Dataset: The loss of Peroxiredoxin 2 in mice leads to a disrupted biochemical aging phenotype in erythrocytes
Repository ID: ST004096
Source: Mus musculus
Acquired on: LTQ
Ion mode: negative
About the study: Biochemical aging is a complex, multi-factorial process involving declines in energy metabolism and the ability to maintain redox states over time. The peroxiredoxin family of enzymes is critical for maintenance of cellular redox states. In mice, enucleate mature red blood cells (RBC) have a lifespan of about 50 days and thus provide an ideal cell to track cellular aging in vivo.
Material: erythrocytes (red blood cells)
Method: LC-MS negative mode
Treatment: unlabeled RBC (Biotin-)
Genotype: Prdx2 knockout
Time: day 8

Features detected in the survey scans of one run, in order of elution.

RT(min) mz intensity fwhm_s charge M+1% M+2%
2.67 300.9 1.2e3 4 - - -
2.68 228.2 2.6e3 4 - - -
2.69 471.3 7.2e3 2 - - -
2.69 258.7 1.2e3 10 - - -
2.69 440.4 1.1e3 10 - - -
2.69 238.1 1.0e3 3 - - -
2.69 417.4 2.1e3 2 - - -
2.70 252.8 1.4e3 5 - - -
2.71 382.0 1.2e3 4 - - -
2.71 440.0 1.2e3 5 - - -
2.72 187.1 6.4e3 2 - - -
2.72 328.7 1.1e3 15 - - -
2.73 206.1 1.9e3 3 - - -
2.73 460.1 1.6e3 5 1 44 -
2.73 313.0 1.4e3 3 - - -
2.74 373.3 1.4e3 6 - - -
2.75 367.1 1.0e3 5 - - -
2.76 238.1 3.6e3 2 - - -
2.76 239.1 1.5e3 5 - - -
2.76 356.6 1.2e3 14 - - -
2.76 203.1 3.1e3 8 - - -
2.77 440.7 1.2e3 9 - - -
2.78 242.3 1.0e3 2 - - -
2.78 350.6 1.0e3 2 - - -
2.79 178.1 1.2e4 2 - - -
2.79 267.1 1.2e3 7 - - -
2.79 144.4 3.7e3 6 - - -
2.79 231.0 1.6e3 10 - - -
2.79 374.5 1.2e3 6 - - -
2.80 191.1 4.0e3 2 - - -
2.80 250.8 3.0e3 17 - - -
2.81 228.8 7.5e3 20 - - -
2.81 372.6 1.3e3 4 - - -
2.81 333.4 1.1e3 6 - - -
2.82 250.3 2.2e3 5 - - -
2.82 413.2 3.3e3 3 1 42 -
2.82 516.4 2.4e3 2 1 41 -
2.82 412.3 1.2e3 8 - - -
2.82 265.1 1.1e3 4 - - -
2.82 216.3 1.1e3 2 - - -
2.83 264.3 1.0e3 6 - - -
2.84 334.6 1.9e3 16 - - -
2.84 312.5 1.9e3 14 - - -
2.85 350.4 1.3e3 3 - - -
2.85 330.1 1.2e3 2 - - -
2.85 295.2 1.1e3 9 - - -
2.85 440.1 1.0e3 2 - - -
2.86 373.5 1.1e3 5 - - -
2.88 144.4 3.0e3 3 - - -
2.88 270.2 1.3e3 4 - - -
2.88 284.9 3.4e3 3 - - -
2.88 243.1 2.9e3 8 - - -
2.88 439.1 1.8e3 4 - - -
2.88 495.9 1.6e3 2 - - -
2.88 297.9 1.3e3 2 - - -
2.88 359.5 1.0e3 3 - - -
2.89 236.0 1.3e4 2 1 18 22
2.89 421.1 8.7e3 3 1 26 22
2.89 215.4 4.8e3 2 - - -
2.89 257.3 4.5e3 2 - - -
2.89 223.1 4.3e3 2 - - -
2.89 296.0 2.8e3 2 - - -
2.89 391.3 1.6e3 3 - - -
2.89 278.2 1.6e3 2 - - -
2.89 821.9 1.5e3 2 1 75 16
2.89 322.0 1.3e3 4 - - -
2.89 327.0 1.3e3 5 - - -
2.89 301.0 1.2e3 2 - - -
2.89 620.2 1.1e3 3 - - -
2.90 419.1 1.2e4 3 1 16 -
2.90 233.3 3.4e3 3 - - -
2.90 180.1 2.7e3 5 - - -
2.90 819.1 2.1e3 2 1 41 -
2.90 440.4 2.0e3 2 1 31 -
2.90 494.8 1.8e3 3 - - -
2.90 383.9 1.6e3 3 - - -
2.90 218.0 1.5e3 3 - - -
2.90 618.1 1.5e3 3 - - -
2.90 841.1 1.3e3 2 1 73 -
2.90 293.2 1.3e3 4 - - -
2.90 329.2 1.3e3 6 - - -
2.90 496.8 1.2e3 1 - - -
2.90 330.7 1.2e3 8 - - -
2.90 287.7 1.2e3 3 - - -
2.90 314.8 1.0e3 7 - - -
2.90 622.3 1.0e3 5 - - -
2.91 281.7 1.4e4 3 - - -
2.91 639.9 3.0e3 3 1 39 -
2.91 196.1 2.0e3 3 - - -
2.91 316.5 1.7e3 22 - - -
2.91 385.0 1.1e3 3 - - -
2.91 323.0 1.1e3 3 - - -
2.91 861.0 1.1e3 3 - - -
2.91 240.1 1.0e3 6 - - -
2.91 273.1 1.5e3 6 - - -
2.91 644.0 1.3e3 5 - - -
2.91 272.2 1.0e3 3 - - -
2.92 642.0 2.7e3 4 - - -
2.92 502.6 1.2e3 2 - - -
2.93 191.1 2.8e3 3 - - -
2.93 502.4 1.5e3 4 - - -
2.94 178.1 8.4e3 2 - - -
2.94 365.6 2.3e3 3 - - -
2.94 413.3 2.2e3 3 1 42 -
2.94 222.3 1.5e3 5 - - -
2.94 204.2 1.3e3 5 - - -
2.94 559.3 4.2e3 2 - - -
2.94 241.1 3.2e3 3 - - -
2.94 194.1 1.3e3 3 - - -
2.95 106.5 1.4e4 2 - - -
2.95 120.3 2.3e3 10 - - -
2.95 511.9 1.1e3 2 - - -
2.96 297.2 4.3e3 2 1 24 -
2.97 373.1 1.6e3 3 - - -
2.97 264.5 1.0e3 5 - - -
2.99 282.3 2.3e3 3 - - -
2.99 262.4 1.1e3 5 - - -
3.00 250.8 4.2e3 9 1 17 -
3.00 189.1 2.6e3 6 - - -
3.01 142.2 1.5e3 4 - - -
3.01 394.5 1.0e3 4 - - -
3.01 436.7 1.0e3 2 - - -
3.02 156.3 1.6e3 12 - - -
3.03 242.3 1.5e3 4 - - -
3.03 330.6 1.4e3 8 - - -
3.04 268.2 2.0e3 2 - - -
3.04 356.6 1.5e3 8 1 33 -
3.04 328.2 1.4e3 3 - - -
3.04 535.3 1.2e3 2 - - -
3.04 396.5 1.0e3 3 - - -
3.04 250.3 1.6e3 8 - - -
3.04 272.9 1.2e3 9 - - -
3.05 603.4 3.5e3 3 1 25 20
3.05 312.5 2.3e3 10 - - -
3.05 494.4 1.1e3 3 - - -
3.05 447.4 1.0e3 6 - - -
3.06 228.8 8.8e3 11 - - -
3.06 363.2 1.0e3 11 - - -
3.07 316.4 1.5e3 6 - - -
3.07 328.9 1.5e3 2 - - -
3.07 210.1 1.5e3 9 - - -
3.07 440.4 1.3e3 6 - - -
3.07 218.4 1.1e3 3 - - -
3.07 334.6 2.4e3 7 1 20 20
3.08 372.6 1.3e3 3 - - -
3.09 286.7 1.9e3 5 - - -
3.09 252.7 1.4e3 4 - - -
3.09 221.2 1.3e3 3 - - -
3.09 418.4 1.2e3 10 - - -
3.09 292.9 1.2e3 4 - - -
3.09 378.9 1.0e3 2 - - -
3.09 434.5 1.0e3 7 - - -
3.10 226.1 1.2e4 2 - - -
3.10 228.2 7.6e3 2 - - -
3.10 462.2 4.5e3 2 1 33 21
3.10 315.8 1.3e3 5 - - -
3.10 206.1 1.1e3 11 - - -
3.11 110.2 1.0e3 3 - - -
3.11 160.2 1.8e3 13 - - -
3.11 411.8 1.6e3 2 - - -
3.11 385.1 1.5e3 1 - - -
3.11 373.2 1.2e3 2 - - -
3.12 311.3 3.0e3 3 - - -
3.12 325.2 1.5e3 4 - - -
3.12 259.4 1.3e3 4 - - -
3.12 299.2 1.1e3 5 - - -
3.13 305.0 7.8e3 3 - - -
3.13 287.7 7.4e3 2 - - -
3.13 511.0 4.9e3 3 1 23 -
3.13 302.9 4.0e3 3 - - -
3.13 289.2 3.1e3 3 - - -
3.13 278.0 2.8e3 3 - - -
3.13 484.1 2.2e3 4 - - -
3.13 302.0 2.1e3 2 - - -
3.13 773.8 1.9e3 3 1 70 -
3.13 291.0 1.8e3 2 - - -
3.13 341.7 1.5e3 2 - - -
3.13 305.7 1.3e4 2 1 15 -
3.13 508.9 8.6e3 2 - - -
3.13 304.8 8.0e3 3 - - -
3.13 327.9 6.3e3 4 - - -
3.13 325.8 5.7e3 3 - - -
3.13 279.9 5.6e3 2 - - -
3.13 507.0 4.5e3 3 1 18 -
3.13 775.8 2.3e3 2 1 53 -
3.14 363.2 1.2e3 6 - - -
3.14 274.1 1.0e3 5 - - -
3.15 647.4 3.2e3 2 - - -
3.15 590.5 1.1e3 3 - - -
3.15 260.1 1.1e3 3 - - -
3.16 462.2 9.6e3 2 1 28 16
3.16 411.4 1.7e3 2 - - -
3.17 192.1 1.6e3 3 - - -
3.17 385.1 1.4e3 2 - - -
3.18 313.0 1.4e3 8 - - -
3.19 250.3 2.3e3 5 - - -
3.19 333.7 2.1e3 4 - - -
3.19 434.3 1.3e3 3 - - -
3.20 328.8 1.9e3 10 - - -
3.20 266.6 1.7e3 21 - - -
3.20 217.1 1.4e3 12 - - -
3.21 286.5 1.4e3 8 - - -
3.22 462.2 7.8e3 2 1 26 -
3.22 120.3 2.6e3 7 - - -
3.22 506.0 1.0e3 4 - - -
3.23 365.1 1.4e3 5 1 34 -
3.23 156.2 1.3e3 9 - - -
3.24 691.4 2.1e3 2 1 41 -
3.24 341.1 1.1e3 2 - - -
3.24 581.8 1.0e3 3 - - -
3.25 607.8 1.1e3 2 - - -
3.25 308.6 1.0e3 4 - - -
3.26 312.3 2.0e3 8 - - -
3.26 385.1 1.9e3 4 - - -
3.26 312.5 2.3e3 13 1 32 -
3.26 502.3 1.4e3 6 - - -
3.26 491.9 1.2e3 2 - - -
3.26 291.0 1.2e3 6 - - -
3.26 378.5 1.1e3 4 - - -
3.26 474.6 1.0e3 4 - - -
3.27 144.3 4.2e3 9 - - -
3.27 194.3 2.4e3 11 - - -
3.27 456.3 1.4e3 3 - - -
3.27 408.6 1.3e3 3 - - -
3.27 504.4 1.1e3 3 1 49 -
3.27 331.5 1.0e3 10 - - -
3.28 197.0 3.9e3 4 - - -
3.28 440.4 1.8e3 8 - - -
3.28 316.6 1.5e3 5 - - -
3.28 250.2 1.4e3 4 - - -
3.28 309.0 1.4e3 6 - - -
3.29 202.2 3.0e3 3 - - -
3.29 488.4 1.1e3 4 - - -
3.29 301.2 1.0e3 4 - - -
3.30 240.0 3.3e3 2 - - -
3.30 273.0 1.3e3 3 - - -
3.30 398.8 1.1e3 2 - - -
3.31 456.0 1.4e3 4 - - -
3.31 418.9 1.1e3 6 - - -
3.32 373.0 2.3e3 8 - - -
3.32 313.1 1.5e3 3 - - -
3.32 417.7 1.2e3 14 - - -
3.32 476.3 1.1e3 7 - - -
3.32 288.6 1.1e3 4 - - -
3.33 483.0 1.6e3 6 - - -
3.33 242.9 6.1e3 3 - - -
3.33 735.5 1.6e3 2 - - -
3.33 280.5 1.6e3 6 - - -
3.33 360.8 1.4e3 3 - - -
3.33 306.2 1.0e3 7 - - -
3.34 443.4 1.4e3 3 - - -
3.34 439.9 1.3e3 11 - - -
3.35 370.6 1.2e3 6 - - -
3.35 501.0 1.2e3 2 - - -
3.36 208.1 5.7e3 2 - - -
3.36 272.7 1.6e3 7 - - -
3.37 330.7 3.1e3 5 - - -
3.37 266.9 1.3e3 5 - - -
3.38 252.0 6.9e3 3 - - -
3.38 384.8 1.1e3 4 - - -
3.39 434.6 1.0e3 6 - - -
3.39 556.1 1.0e3 4 - - -
3.39 374.7 1.0e3 10 - - -
3.39 253.3 2.9e3 15 - - -
3.39 142.2 2.7e3 3 - - -
3.39 411.4 1.1e3 8 - - -
3.39 315.3 1.0e3 11 - - -
3.40 484.6 1.4e3 3 - - -
3.40 437.4 1.2e3 2 - - -
3.40 436.1 1.1e3 5 - - -
3.41 120.3 2.6e3 6 - - -
3.42 313.1 4.7e3 2 1 30 -
3.42 208.1 4.5e3 2 - - -
3.42 460.4 1.2e3 4 - - -
3.42 316.5 1.7e3 5 - - -
3.42 286.4 1.3e3 2 - - -
3.42 417.1 1.2e3 17 - - -
3.42 558.5 1.1e3 4 1 56 -
3.42 445.6 1.1e3 3 - - -
3.43 378.7 1.3e3 6 - - -
3.43 500.2 1.3e3 4 - - -
3.43 517.9 1.2e3 8 1 44 -
3.44 300.8 1.2e3 10 - - -
3.45 432.2 4.7e3 3 1 39 28
3.45 364.2 2.1e3 14 - - -
3.45 525.0 1.5e3 5 - - -
3.45 540.2 1.1e3 11 - - -
3.46 240.2 1.5e3 5 - - -
3.46 216.1 1.2e3 16 - - -
3.46 462.5 1.1e3 12 - - -
3.46 494.0 1.0e3 4 - - -
3.46 592.7 1.0e3 3 - - -
3.47 823.5 1.1e3 1 - - -
3.47 388.9 1.1e3 2 - - -
3.48 154.2 2.1e3 12 - - -
3.48 436.7 1.4e3 5 - - -
3.48 441.6 1.1e3 4 - - -
3.48 464.6 1.0e3 6 - - -
3.49 316.8 2.6e3 5 - - -
3.49 456.3 1.8e3 7 - - -
3.49 156.2 1.6e3 12 - - -
3.49 164.1 1.1e4 3 - - -
3.49 509.4 1.4e3 3 - - -
3.49 501.9 1.4e3 3 - - -
3.49 413.6 1.1e3 5 - - -
3.49 270.2 1.0e3 9 - - -
3.50 149.1 9.0e3 3 - - -
3.50 523.3 1.3e3 6 - - -
3.50 460.3 1.0e3 2 - - -
3.51 414.4 1.1e3 3 - - -
3.51 498.7 1.1e3 2 - - -
3.52 434.0 1.5e3 2 - - -
3.52 226.3 1.4e3 8 - - -
3.52 218.2 1.3e3 5 - - -
3.52 250.1 1.0e3 3 - - -
3.52 370.7 1.4e3 8 - - -
3.52 442.4 1.2e3 3 - - -
3.52 539.7 1.0e3 4 - - -
3.53 144.3 8.0e3 6 - - -
3.53 328.4 1.9e3 8 - - -
3.53 640.4 1.4e3 4 - - -
3.53 441.9 1.4e3 4 - - -
3.53 294.5 1.2e3 5 - - -
3.53 500.7 1.1e3 11 - - -
3.53 573.4 1.0e3 3 - - -
3.54 313.2 4.0e3 2 1 26 -
3.54 420.6 1.2e3 3 - - -
3.54 252.7 1.2e3 3 - - -
3.54 472.2 1.1e3 4 - - -
3.55 228.3 4.3e3 3 - - -
3.55 272.4 1.5e3 10 - - -
3.55 309.0 1.3e3 9 - - -
3.55 492.1 1.3e3 4 - - -
3.56 120.3 1.8e3 4 - - -
3.56 333.9 1.9e3 5 - - -
3.57 202.2 2.4e3 4 - - -
3.58 476.3 3.7e3 2 - - -
3.58 953.4 3.3e3 2 1 46 -
3.58 156.2 1.0e3 3 - - -
3.58 262.3 1.0e3 6 - - -
3.59 482.7 1.0e3 8 - - -
3.59 455.9 1.5e3 6 - - -
3.59 396.2 1.4e3 5 - - -
3.60 350.6 2.2e3 6 - - -
3.60 222.1 1.5e3 4 - - -
3.60 427.3 1.0e3 5 1 41 -
3.61 250.2 2.0e3 3 - - -
3.62 373.4 1.3e3 17 - - -
3.62 505.6 1.1e3 4 - - -
3.62 469.1 5.2e3 2 - - -
3.62 513.1 2.4e3 2 - - -
3.62 487.4 1.7e3 2 - - -
3.62 396.6 1.6e3 6 - - -
3.62 512.5 1.6e3 4 - - -
3.62 329.5 1.3e3 4 - - -
3.62 235.1 1.3e3 8 - - -
3.62 411.9 1.3e3 2 - - -
3.62 488.4 1.2e3 4 - - -
3.62 456.4 1.1e3 6 - - -
3.62 327.1 1.1e3 7 - - -
3.63 514.1 1.5e3 3 1 51 -
3.63 417.0 1.4e3 7 - - -
3.63 280.4 1.3e3 7 - - -
3.63 303.9 1.2e3 5 - - -
3.63 448.8 1.1e3 2 - - -
3.63 308.3 1.0e3 3 - - -
3.64 464.2 2.0e3 3 - - -
3.64 218.1 1.1e3 5 - - -
3.64 676.0 1.0e3 4 1 52 -
3.65 221.1 4.6e3 2 - - -
3.65 485.0 1.3e3 2 - - -
3.65 458.0 1.3e3 3 - - -
3.65 326.0 1.2e3 8 - - -
3.65 417.5 1.1e3 5 - - -
3.65 314.6 1.1e3 13 - - -
3.65 620.2 1.0e3 4 - - -
3.65 224.2 1.4e3 3 - - -
3.65 246.6 1.4e3 6 - - -
3.65 479.4 1.3e3 4 - - -
3.65 293.1 1.1e3 6 - - -
3.65 463.6 1.0e3 4 - - -
3.66 316.5 2.1e3 17 - - -
3.66 365.2 1.2e3 10 - - -
3.66 252.3 1.2e3 4 - - -
3.67 144.4 7.2e3 3 - - -
3.67 266.3 1.1e3 3 - - -
3.68 364.1 1.8e3 15 - - -
3.68 120.2 1.7e3 4 - - -
3.68 434.1 1.4e3 4 - - -
3.68 505.9 1.3e3 5 - - -
3.68 416.6 1.2e3 7 - - -
3.68 395.7 1.2e3 8 - - -
3.68 325.3 3.0e3 2 - - -
3.68 418.3 2.4e3 11 - - -
3.68 440.8 1.9e3 4 - - -
3.68 228.1 1.9e3 3 - - -
3.68 329.0 1.4e3 4 - - -
3.68 520.7 1.4e3 4 - - -
3.68 501.8 1.3e3 7 - - -
3.68 459.1 1.1e3 3 - - -
